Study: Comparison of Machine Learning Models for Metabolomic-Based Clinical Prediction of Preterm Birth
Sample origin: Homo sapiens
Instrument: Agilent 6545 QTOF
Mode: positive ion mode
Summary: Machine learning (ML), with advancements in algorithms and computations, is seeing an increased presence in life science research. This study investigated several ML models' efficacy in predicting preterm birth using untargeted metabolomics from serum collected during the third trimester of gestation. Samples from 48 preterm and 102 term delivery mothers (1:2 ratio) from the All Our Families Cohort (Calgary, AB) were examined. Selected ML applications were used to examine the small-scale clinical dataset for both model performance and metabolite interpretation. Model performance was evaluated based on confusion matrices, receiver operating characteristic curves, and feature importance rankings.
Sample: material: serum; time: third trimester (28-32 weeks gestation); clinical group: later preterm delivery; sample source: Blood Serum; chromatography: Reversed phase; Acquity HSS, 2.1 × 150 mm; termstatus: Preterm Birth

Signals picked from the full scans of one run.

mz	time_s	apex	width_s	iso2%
110.008	425	3.0e2	4	-
226.951	425	2.8e2	4	-
253.104	426	8.6e2	4	-
579.369	426	6.8e2	9	-
106.005	426	3.0e2	2	-
668.424	426	2.7e2	3	-
285.130	426	4.4e2	5	-
623.396	427	7.2e2	11	-
219.099	427	3.9e2	3	-
311.181	427	3.6e2	5	-
192.942	427	3.1e2	2	-
253.177	427	4.8e2	4	-
177.006	427	3.5e2	20	-
490.297	428	5.0e2	6	-
263.124	428	4.1e2	5	-
90.008	428	3.0e2	2	-
112.956	428	2.8e2	5	-
279.119	428	3.2e2	2	-
295.151	428	2.8e2	3	-
184.986	428	2.8e2	3	-
367.218	429	6.0e2	11	-
411.747	429	4.0e2	8	-
755.473	429	2.9e2	7	-
341.192	429	1.3e3	6	-
389.232	429	9.4e2	8	-
667.421	429	7.5e2	9	-
711.447	430	4.9e2	11	-
145.065	430	3.6e2	2	-
411.245	430	1.1e3	9	-
163.075	430	1.1e3	5	-
205.119	430	1.4e3	4	-
433.258	431	1.1e3	9	-
125.095	431	5.9e2	3	-
381.119	431	4.0e2	3	-
382.143	431	1.5e3	4	-
455.271	431	8.6e2	8	-
249.146	431	5.8e2	13	-
169.595	431	5.5e2	3	-
124.964	431	4.2e2	3	-
209.048	431	3.4e2	3	-
221.153	431	3.0e2	2	-
203.093	431	2.7e2	3	-
359.137	431	1.5e3	3	-
239.164	431	8.7e2	4	-
328.096	431	8.6e2	3	-
398.108	431	8.3e2	4	-
376.126	431	7.5e2	4	-
587.309	431	7.4e2	3	-
171.101	431	7.0e2	3	-
185.569	431	4.8e2	3	-
329.102	431	4.6e2	4	-
369.122	431	4.1e2	3	-
483.086	431	3.5e2	3	-
499.798	431	3.1e2	7	-
263.161	432	6.6e2	5	-
158.154	432	6.2e2	4	-
404.125	432	5.5e2	4	-
254.247	432	3.8e2	4	-
301.198	432	3.6e2	11	-
292.211	432	2.9e2	1	-
320.152	432	8.5e2	4	-
311.145	432	2.7e2	6	-
477.284	433	7.5e2	9	-
433.760	433	4.3e2	9	-
103.955	433	2.6e2	7	-
373.218	433	6.0e2	7	-
466.314	433	8.2e2	3	-
488.298	433	6.6e2	4	-
499.297	433	6.2e2	9	-
110.008	433	3.6e2	9	-
285.167	433	3.0e2	2	-
353.193	433	2.4e2	2	-
181.086	434	1.0e3	4	-
223.096	434	1.0e3	4	-
252.634	434	5.7e2	3	-
160.544	434	4.6e2	3	-
261.144	434	4.8e2	6	-
263.088	435	3.3e2	2	-
477.785	435	3.2e2	7	-
263.121	435	6.2e2	5	-
266.145	435	5.6e2	3	-
146.980	435	3.9e2	22	-
253.139	435	3.3e2	5	-
127.111	435	9.7e2	3	-
345.223	435	6.0e2	11	-
217.119	435	5.4e2	5	-
150.072	435	4.4e2	4	-
57.069	435	4.0e2	3	-
238.132	436	1.3e3	2	-
131.002	436	1.3e3	4	-
320.100	436	1.1e3	4	-
291.156	436	4.5e2	10	-
277.140	436	4.2e2	11	-
167.143	436	3.5e2	1	-
543.323	436	3.3e2	7	-
187.999	436	3.2e2	2	-
418.235	436	2.6e2	2	-
172.028	436	6.6e2	3	-
170.083	436	5.9e2	3	-
327.140	436	9.3e2	6	-
219.159	436	8.2e2	3	-
313.096	436	3.8e2	4	-
109.101	437	3.7e2	2	-
103.955	437	2.7e2	2	-
209.114	437	4.9e2	5	-
309.166	437	4.1e2	13	-
445.275	437	5.1e2	7	-
356.881	438	3.3e2	3	-
277.921	438	3.5e2	17	-
389.249	439	1.3e3	10	-
265.177	439	8.9e2	10	-
433.274	440	1.1e3	8	-
477.300	440	5.3e2	11	-
192.942	440	3.7e2	3	-
305.911	440	2.9e2	6	-
351.176	441	5.5e2	5	-
255.156	441	3.5e2	2	-
106.004	441	3.4e2	14	-
185.153	441	3.1e2	3	-
213.146	441	1.5e3	4	-
163.075	441	7.1e2	4	-
167.143	441	4.2e2	3	-
231.907	441	3.7e2	7	-
226.951	442	3.3e2	3	-
521.326	442	3.9e2	10	-
390.251	442	2.8e2	4	-
249.109	442	7.0e2	5	-
169.053	442	6.2e2	3	-
239.127	442	6.1e2	5	-
216.097	442	6.1e2	4	-
355.143	442	3.4e2	2	-
110.008	442	3.1e2	4	-
243.940	442	2.8e2	4	-
226.052	442	2.7e2	2	-
159.554	442	2.6e2	3	-
271.049	443	8.6e2	4	-
943.988	443	3.2e2	6	-
210.080	443	6.9e2	3	-
243.055	443	5.8e2	4	-
124.087	443	4.0e2	23	-
296.255	443	1.0e3	3	-
158.154	443	4.6e2	5	-
205.143	443	3.3e2	2	-
311.182	444	3.2e2	2	-
369.187	445	4.6e2	7	-
230.248	446	1.2e3	4	-
257.106	446	4.9e2	4	-
373.663	446	4.6e2	2	-
307.100	446	4.5e2	3	-
265.140	446	3.4e2	6	-
318.074	446	1.4e3	5	-
309.128	446	1.4e3	4	-
405.078	446	9.9e2	4	-
230.144	446	8.9e2	3	-
190.000	446	8.9e2	4	-
388.087	446	7.9e2	5	-
237.109	446	7.8e2	4	-
240.129	446	7.1e2	3	-
313.096	446	6.3e2	4	-
309.166	446	5.5e2	11	-
279.155	446	5.4e2	9	-
512.203	446	4.6e2	2	-
481.273	446	4.5e2	2	-
325.092	446	4.4e2	3	-
299.145	446	4.0e2	4	-
349.204	446	3.8e2	2	-
367.170	446	3.7e2	3	-
183.069	446	3.5e2	3	-
191.996	446	3.5e2	2	-
339.217	446	3.3e2	2	-
365.124	446	3.3e2	1	-
267.156	446	3.0e2	5	-
263.122	446	1.4e3	5	-
188.000	446	1.3e3	5	-
246.118	446	8.5e2	3	-
109.101	446	8.4e2	5	-
247.123	446	7.2e2	3	-
112.991	446	6.4e2	5	-
319.081	446	6.1e2	4	-
490.055	446	5.2e2	6	-
98.975	446	5.0e2	3	-
364.116	446	4.1e2	2	-
288.289	446	3.9e2	2	-
243.940	446	3.2e2	6	-
86.518	446	3.2e2	5	-
295.187	446	3.1e2	1	-
371.097	447	8.2e2	4	-
275.116	447	5.9e2	3	-
461.267	447	4.5e2	2	-
235.130	447	3.4e2	7	-
305.910	447	3.3e2	8	-
304.148	447	2.9e2	4	-
295.151	447	2.5e2	3	-
129.057	447	6.9e2	5	-
293.171	447	6.0e2	9	-
151.567	447	5.0e2	5	-
307.150	447	4.2e2	7	-
321.083	447	3.1e2	3	-
473.064	447	2.7e2	2	-
175.080	447	6.5e2	6	-
245.114	448	5.0e2	3	-
281.135	448	5.2e2	7	-
226.951	448	2.6e2	6	-
385.182	448	4.6e2	9	-
290.268	449	1.3e3	4	-
289.139	449	3.5e2	3	-
313.197	449	8.2e2	6	-
293.135	450	9.2e2	7	-
359.203	450	4.1e2	6	-
315.177	450	3.9e2	3	-
237.146	450	1.2e3	5	-
249.145	450	5.3e2	12	-
311.145	450	4.1e2	6	-
288.920	450	2.3e2	3	-
182.984	451	3.3e2	3	-
403.228	451	3.2e2	6	-
243.158	451	6.1e2	3	-
277.140	451	4.2e2	12	-
217.119	451	4.2e2	3	-
462.780	452	4.2e2	10	-
140.951	452	2.8e2	3	-
295.187	452	4.0e2	5	-
484.292	452	8.4e2	10	-
211.130	452	6.5e2	4	-
130.966	452	3.0e2	6	-
725.463	453	3.2e2	6	-
418.252	453	9.5e2	10	-
550.331	453	5.2e2	10	-
572.344	453	3.9e2	4	-
265.177	453	3.6e2	3	-
484.793	453	4.3e2	8	-
462.279	454	9.7e2	9	-
528.318	454	6.6e2	10	-
207.135	454	1.6e3	5	-
295.151	454	5.0e2	9	-
418.754	454	4.3e2	8	-
440.266	454	9.4e2	10	-
407.203	454	9.3e2	4	-
396.239	454	6.8e2	10	-
272.258	454	5.5e2	5	-
281.171	454	2.6e2	3	-
177.006	455	3.9e2	13	-
528.820	455	4.3e2	7	-
243.940	455	3.4e2	5	-
506.305	455	7.9e2	9	-
374.226	455	4.9e2	10	-
158.154	456	7.6e2	5	-
259.093	456	5.7e2	4	-
231.907	456	4.1e2	14	-
637.412	456	4.0e2	8	-
64.016	456	3.7e2	8	-
594.358	456	3.2e2	4	-
104.008	456	3.0e2	7	-
681.437	456	3.5e2	9	-
110.008	456	3.3e2	6	-
243.158	456	2.7e2	2	-
239.125	456	1.3e3	4	-
302.214	456	6.8e2	4	-
148.562	456	4.2e2	4	-
309.144	456	3.3e2	3	-
199.132	457	3.7e2	3	-
572.344	457	3.8e2	2	-
140.951	457	2.6e2	3	-
550.832	457	3.6e2	5	-
301.140	458	1.4e3	3	-
311.181	458	3.5e2	4	-
192.943	458	3.4e2	17	-
184.003	458	5.2e2	125	-
277.921	458	3.6e2	16	-
87.924	458	3.0e2	10	-
145.035	459	3.7e2	13	-
225.128	459	2.5e2	2	-
286.143	460	1.5e3	4	-
220.934	460	3.5e2	6	-
385.182	460	3.3e2	2	-
221.114	460	4.7e2	4	-
447.256	460	3.3e2	2	-
548.338	461	4.3e2	5	-
100.076	461	2.8e2	4	-
315.215	462	6.0e2	8	-
111.019	462	2.7e2	3	-
267.156	462	3.4e2	5	-
268.187	462	1.3e3	8	-
203.104	462	4.7e2	4	-
181.123	462	3.1e2	2	-
206.117	463	5.9e2	4	-
219.135	463	3.3e2	4	-
252.183	463	3.0e2	4	-
159.963	463	2.6e2	3	-
285.257	463	1.1e3	4	-
279.155	463	1.5e3	5	-
343.294	463	3.2e2	2	-
70.493	463	3.1e2	3	-
231.063	464	1.2e3	3	-
163.039	464	4.3e2	3	-
519.292	464	3.6e2	2	-
64.016	464	3.3e2	4	-
128.951	464	1.5e3	215	-
243.940	464	3.0e2	3	-
259.093	465	1.5e3	3	-
271.189	465	9.7e2	3	-
184.591	465	6.5e2	3	-
281.172	465	3.9e2	13	-
333.163	465	3.4e2	2	-
289.200	465	9.6e2	4	-
208.133	466	1.3e3	4	-
451.229	466	9.2e2	3	-
351.176	466	9.1e2	4	-
180.101	466	7.2e2	4	-
265.176	466	5.0e2	13	-
321.145	466	4.9e2	3	-
213.128	466	3.2e2	2	-
226.951	467	3.0e2	3	-
263.161	468	1.3e3	8	-
255.167	468	1.3e3	4	-
106.004	468	3.2e2	15	-
156.966	468	3.2e2	3	-
274.273	469	3.0e2	7	-
186.956	469	1.3e3	148	-
172.169	469	4.4e2	3	-
943.988	469	4.3e2	53	-
104.008	469	3.2e2	11	-
145.035	470	3.3e2	3	-
349.197	470	1.0e3	4	-
305.910	470	4.1e2	17	-
242.284	470	3.8e2	3	-
356.881	471	4.4e2	53	-
288.920	471	2.9e2	9	-
230.248	471	1.4e3	5	-
251.124	471	4.5e2	7	-
180.136	471	1.2e3	4	-
253.177	471	9.3e2	4	-
483.254	471	9.1e2	3	-
391.208	471	8.1e2	4	-
351.215	471	4.6e2	4	-
119.067	471	3.2e2	2	-
159.157	472	8.4e2	4	-
243.941	472	3.2e2	4	-
250.113	472	5.4e2	2	-
220.934	472	3.0e2	11	-
411.197	472	5.4e2	3	-
601.365	472	4.1e2	7	-
291.156	472	2.8e2	5	-
579.363	473	6.0e2	12	-
431.260	473	4.9e2	6	-
293.171	473	4.3e2	26	-
557.339	473	6.8e2	8	-
623.389	473	3.5e2	9	-
87.925	473	3.0e2	5	-
192.942	474	2.8e2	5	-
295.151	474	2.4e2	4	-
447.289	474	1.4e3	10	-
491.313	474	1.2e3	10	-
535.337	474	8.1e2	11	-
503.317	474	4.4e2	7	-
535.827	474	3.7e2	10	-
207.135	475	3.7e2	2	-
201.978	475	3.0e2	5	-
359.239	475	5.3e2	13	-
513.814	475	4.1e2	7	-
404.269	476	3.0e2	5	-
106.005	476	3.1e2	9	-
513.313	476	7.2e2	11	-
239.162	476	6.9e2	4	-
158.519	476	3.4e2	4	-
315.213	477	4.6e2	5	-
491.802	477	4.6e2	7	-
162.038	477	3.7e2	2	-
140.951	477	3.5e2	5	-
150.016	477	6.9e2	4	-
180.963	477	5.4e2	4	-
129.000	477	5.0e2	2	-
302.999	477	4.4e2	3	-
277.140	477	1.0e3	7	-
219.048	477	6.9e2	4	-
459.068	477	5.7e2	3	-
178.014	477	5.6e2	3	-
179.014	477	4.9e2	4	-
469.287	478	7.7e2	11	-
90.976	478	4.9e2	149	-
243.940	478	3.5e2	8	-
277.177	478	4.9e2	24	-
64.016	478	3.4e2	9	-
305.910	478	3.0e2	11	-
303.155	479	7.2e2	4	-
469.789	479	3.9e2	10	-
178.122	479	3.0e2	4	-
220.934	479	2.7e2	5	-
225.195	479	5.5e2	3	-
385.220	479	4.4e2	3	-
145.035	479	3.9e2	9	-
231.907	479	3.8e2	18	-
172.169	480	9.3e2	3	-
212.087	480	3.9e2	3	-
367.211	480	3.5e2	6	-
273.145	480	3.2e2	4	-
110.008	480	4.0e2	36	-
249.146	481	7.9e2	11	-
425.260	481	6.6e2	9	-
177.007	481	3.0e2	8	-
